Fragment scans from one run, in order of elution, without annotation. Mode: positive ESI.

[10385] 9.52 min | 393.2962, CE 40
56.9655=168; 71.9525=33; 97.9679=24; 98.9758=23; 110.9755=49; 128.9861=34; 319.1941=999; 320.1981=82; 325.2026=26; 337.2047=699; 338.2085=56; 351.2204=93; 360.2213=29; 393.2975=369

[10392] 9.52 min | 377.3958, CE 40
300.9427=999; 300.9864=715

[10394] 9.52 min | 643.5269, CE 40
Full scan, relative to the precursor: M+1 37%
300.9377=23; 300.9808=42; 324.8745=9; 381.1906=16; 467.9851=8; 525.0352=12; 569.3854=41; 643.5271=999

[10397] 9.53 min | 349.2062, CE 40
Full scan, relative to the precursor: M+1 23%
56.9648=80; 110.9756=39; 123.0806=26; 128.9862=31; 179.1431=125; 317.1787=999; 318.1808=94; 321.2463=29; 335.1894=200; 336.2276=30

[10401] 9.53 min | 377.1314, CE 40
213.6838=999; 300.9411=138; 300.9833=132

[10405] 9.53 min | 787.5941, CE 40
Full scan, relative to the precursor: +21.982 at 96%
60.0815=47; 71.0736=24; 86.0970=240; 87.1002=61; 98.9842=22; 124.9999=212; 127.0041=33; 184.0735=999; 185.0770=301; 186.0779=208; 187.0818=33; 214.0293=96; 300.9542=22; 787.5864=32

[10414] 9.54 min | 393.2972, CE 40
56.9655=177; 71.9525=34; 97.9680=30; 98.9759=23; 110.9757=49; 128.9860=30; 319.1944=999; 320.1976=99; 325.2024=21; 337.2048=746; 338.2084=79; 351.2206=89; 360.2190=27; 393.2979=554

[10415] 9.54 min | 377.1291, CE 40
216.5740=999; 288.8754=159; 300.9738=371

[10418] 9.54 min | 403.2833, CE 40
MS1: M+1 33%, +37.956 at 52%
86.0971=55; 90.9771=129; 163.0154=20; 273.1806=43; 300.9564=73; 303.2178=34; 321.2274=97; 322.2314=24; 331.1725=26; 371.2557=999; 372.2589=119

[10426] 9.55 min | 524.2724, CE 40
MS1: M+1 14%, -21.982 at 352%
62.9824=81; 86.0969=73; 124.9375=349; 124.9999=46; 142.9480=39; 167.9796=390; 184.0734=242; 185.0769=105; 185.9900=58; 186.0781=66; 463.2191=999; 464.2221=47; 524.2716=925

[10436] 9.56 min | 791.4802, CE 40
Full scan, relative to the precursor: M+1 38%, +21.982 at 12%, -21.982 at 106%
86.0965=29; 124.9374=86; 142.9475=22; 176.9926=72; 184.0735=31; 198.9743=999; 213.8778=128; 216.9845=64; 300.9664=39; 301.2099=28; 325.2112=24; 437.2026=23; 461.2030=30; 791.4785=491

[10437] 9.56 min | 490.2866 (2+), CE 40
69.0705=40; 73.0290=55; 81.0705=80; 85.0290=68; 91.0396=40; 95.0860=69; 97.0289=70; 98.9758=91; 110.9755=42; 158.9966=78; 170.9966=75; 213.3609=162; 219.0526=44; 300.9742=38; 319.1947=414; 320.1973=54; 337.2052=282; 337.2736=59; 338.2093=38; 350.1670=560; 350.6684=162; 490.2865=999

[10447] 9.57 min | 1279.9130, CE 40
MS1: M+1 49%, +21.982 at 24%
98.9846=41; 104.1074=146; 124.9999=198; 184.0734=999; 185.0769=43; 496.3396=162; 497.3431=29; 783.5741=36; 784.5834=239; 785.5869=21; 1279.9174=113

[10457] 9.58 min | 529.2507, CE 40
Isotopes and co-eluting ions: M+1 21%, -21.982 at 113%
104.1074=61; 124.9377=133; 142.9483=34; 198.9743=999; 216.9851=77; 437.2040=82; 461.2170=33; 529.2515=721

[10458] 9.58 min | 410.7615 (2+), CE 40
67.0549=59; 71.0735=69; 81.0704=59; 83.0859=55; 86.0969=437; 95.0859=49; 124.9998=148; 163.0154=150; 180.9575=45; 184.0733=76; 198.9680=50; 214.6121=72; 319.1941=999; 320.1976=134; 321.2097=76; 337.2045=699; 338.2082=107; 339.2202=108; 351.2203=91; 502.3286=714; 503.3320=167; 504.3431=124

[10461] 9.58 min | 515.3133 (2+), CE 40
86.0969=186; 104.1073=999; 105.1109=32; 124.9998=36; 136.9312=28; 154.9417=27; 162.9469=49; 163.0157=22; 180.9574=83; 184.0735=56; 198.9680=64; 214.2307=40; 240.1001=27; 313.2737=29; 478.3289=68; 485.7761=79; 486.2772=35; 515.3137=686; 534.2861=21; 926.5179=45; 927.5186=21

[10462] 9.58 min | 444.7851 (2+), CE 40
86.0970=161; 90.9772=121; 104.1073=262; 112.9913=135; 120.5190=77; 129.5244=323; 138.5296=131; 148.5322=273; 157.5375=432; 164.5453=75; 184.0735=337; 215.8789=90; 240.0996=78; 267.6473=199; 313.2049=115; 319.1943=229; 337.2041=162; 359.0284=88; 377.2660=674; 393.2306=79; 444.7854=999; 478.3287=230

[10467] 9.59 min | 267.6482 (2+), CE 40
56.9655=160; 57.0707=195; 69.0706=116; 83.0861=105; 86.0969=177; 104.1073=370; 112.9912=308; 120.5193=108; 129.5244=697; 131.0016=139; 138.5296=329; 148.5322=691; 157.5375=999; 164.5455=121; 180.9574=115; 184.0735=508; 213.4082=117; 240.0993=105; 258.6417=227; 267.6469=879; 276.6522=199; 313.2050=125

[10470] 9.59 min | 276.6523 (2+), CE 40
57.0707=90; 62.4147=146; 75.1448=80; 81.0704=85; 95.0857=99; 104.1072=181; 109.1013=75; 129.5239=132; 136.5310=98; 148.5309=121; 149.5503=117; 150.0491=166; 150.5482=188; 154.2823=75; 157.5371=142; 176.6223=80; 190.9681=104; 214.2787=253; 214.3045=999; 235.1708=86; 267.6467=328; 300.9601=358

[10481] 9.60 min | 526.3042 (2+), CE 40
86.0970=109; 104.1073=999; 105.1106=33; 146.9821=28; 162.9470=45; 180.9576=82; 184.0736=26; 198.9683=53; 203.0081=127; 262.0820=58; 370.1705=22; 534.2878=25; 577.1617=44; 636.2356=27; 845.4017=209; 846.4050=56; 948.4979=52

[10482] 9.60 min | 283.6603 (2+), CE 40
56.9656=78; 57.0707=70; 86.0970=94; 104.1073=198; 112.9913=147; 120.5192=75; 129.5244=351; 131.0016=76; 138.5296=148; 148.5321=343; 157.5375=456; 164.5454=73; 180.9575=57; 184.0735=267; 240.0997=53; 258.6418=98; 267.6468=999; 268.1487=253; 276.6523=225; 277.1543=58; 283.6600=74; 313.2048=67

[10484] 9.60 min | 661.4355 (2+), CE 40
95.0860=153; 95.9055=68; 104.1075=902; 125.0004=82; 146.9818=288; 184.0730=117; 203.0083=147; 213.8982=274; 213.9238=999; 262.0801=132; 300.9457=203; 323.8330=69; 459.2458=283; 502.3276=155; 504.3415=93; 518.3205=421; 621.4840=99; 718.6437=81; 745.4703=116; 804.5451=237; 805.5545=121; 1230.3835=83

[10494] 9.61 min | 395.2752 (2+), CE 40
56.9655=70; 86.0969=114; 104.1073=224; 112.9913=176; 120.5193=102; 129.5244=376; 131.0015=73; 138.5297=148; 148.5321=370; 157.5374=569; 164.5453=87; 184.0735=329; 240.0994=70; 258.6417=75; 267.6469=999; 268.1487=249; 276.6523=280; 283.6601=79; 312.2209=99; 313.2028=85; 395.2745=252; 478.3286=81

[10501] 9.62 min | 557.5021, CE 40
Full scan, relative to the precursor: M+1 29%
80.9495=22; 86.0968=49; 98.9754=36; 104.1072=116; 275.0468=22; 278.2459=117; 300.9611=161; 302.2453=999; 303.2491=33; 339.2231=42; 394.2949=21; 399.9830=27; 437.2060=38; 482.7367=56; 483.2349=30

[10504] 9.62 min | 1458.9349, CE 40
104.1074=551; 146.9819=127; 184.0758=24; 215.9125=203; 300.9712=53; 313.2737=93; 459.2478=352; 518.3219=999; 518.4105=28; 519.3268=49; 561.8135=23

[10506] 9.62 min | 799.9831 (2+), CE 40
124.9373=120; 127.0390=109; 142.9481=80; 184.0731=327; 243.0844=159; 300.9684=396; 335.2589=114; 337.2756=74; 437.2024=67; 459.1826=82; 459.2510=104; 461.2046=110; 477.1988=215; 495.2039=65; 518.3209=246; 519.2933=999; 520.2950=356; 521.3085=596; 522.3099=134; 710.2658=117; 740.4606=80; 1013.6570=93

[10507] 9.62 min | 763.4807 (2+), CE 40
105.1108=198; 125.0001=235; 136.9313=91; 154.9422=52; 162.9475=70; 180.9572=132; 184.0734=999; 185.0773=292; 186.0778=197; 198.9676=125; 221.6652=54; 300.9561=104; 449.1980=57; 478.3302=147; 515.3140=380; 515.8149=291; 516.3155=85; 926.5285=158; 927.5165=102; 1421.8440=199; 1422.8577=191; 1423.8488=89

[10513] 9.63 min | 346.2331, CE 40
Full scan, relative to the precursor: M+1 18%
90.9771=999; 278.2455=95; 300.9729=26

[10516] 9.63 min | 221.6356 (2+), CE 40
58.0658=849; 62.4049=38; 67.0546=57; 69.0703=29; 74.0604=30; 76.9283=23; 81.0703=114; 90.9771=999; 91.9796=23; 95.0858=116; 96.0809=80; 104.1071=32; 109.1011=69; 123.1168=43; 138.0912=124; 148.0753=40; 160.0754=24; 162.1275=38; 214.7903=214; 214.8161=54; 246.8750=23; 300.9793=58

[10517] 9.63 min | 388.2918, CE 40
89.9642=42; 104.1072=76; 150.0499=45; 278.2325=97; 292.2126=43; 294.2276=125; 296.2433=188; 312.2376=41; 314.2535=303; 315.2568=46; 324.2378=163; 328.1928=39; 332.2642=306; 333.2663=56; 342.2484=999; 343.2504=151; 356.1877=155; 356.2625=99; 360.2590=984; 361.2613=126; 374.2744=80; 388.2870=51

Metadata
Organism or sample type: Triticum aestivum
Instrument: Thermo Q Exactive HF-X Orbitrap
Run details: method: positive polarity, C18; extract: 80% methanol; strain: Zhoumai 22; material: grain; sample source: wheat grains; chromatography: Reversed phase; Thermo Hypersil GOLD C18 (100 x 2.1mm, 1.9um)
Project: Comparative untargeted metabolomics analysis the wheat grains in cultivars zhengmai 7698 and zhoumai 22
Accession: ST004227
